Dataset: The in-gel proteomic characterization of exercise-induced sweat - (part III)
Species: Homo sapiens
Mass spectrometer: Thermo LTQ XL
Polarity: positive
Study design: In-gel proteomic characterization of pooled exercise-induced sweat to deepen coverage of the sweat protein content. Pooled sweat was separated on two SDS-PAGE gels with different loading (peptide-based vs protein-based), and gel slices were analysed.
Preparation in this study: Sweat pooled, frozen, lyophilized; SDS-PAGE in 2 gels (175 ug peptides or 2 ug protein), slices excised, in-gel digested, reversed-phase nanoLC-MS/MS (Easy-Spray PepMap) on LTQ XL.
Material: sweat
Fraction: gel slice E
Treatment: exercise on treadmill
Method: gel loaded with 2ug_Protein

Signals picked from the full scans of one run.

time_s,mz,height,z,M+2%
356,375.094,4.1e2,-,-
358,409.440,5.4e2,-,-
361,413.363,7.4e2,-,-
361,369.373,5.4e2,-,-
361,818.214,5.4e2,-,-
361,507.099,4.4e2,-,-
370,396.881,6.9e2,-,-
373,352.922,8.5e2,-,-
373,402.963,6.8e2,-,-
373,387.909,6.5e2,-,-
375,607.209,9.0e2,-,-
375,394.301,7.6e2,-,-
385,755.247,7.5e2,-,-
390,368.886,5.5e2,-,-
390,413.362,5.4e2,-,-
390,375.095,4.9e2,-,-
397,682.228,7.6e2,-,-
401,654.142,5.0e2,-,-
415,799.182,7.6e2,-,-
415,363.022,7.0e2,-,-
415,818.212,6.6e2,-,-
415,413.214,6.2e2,-,-
415,507.100,5.1e2,-,-
427,549.021,9.0e2,-,-
430,367.393,8.1e2,-,-
430,395.203,6.2e2,-,-
432,406.131,1.1e3,-,-
441,413.266,2.9e3,-,-
441,441.297,1.1e3,-,-
441,388.121,1.1e3,-,-
442,394.301,1.3e3,-,-
443,487.088,1.4e3,-,-
443,372.908,1.1e3,-,-
443,564.073,7.2e2,-,-
444,561.106,1.3e3,-,-
446,365.105,1.3e4,-,-
446,393.297,6.0e3,-,-
446,431.294,3.6e3,1,-
446,360.150,1.2e3,-,-
446,366.174,1.0e3,-,-
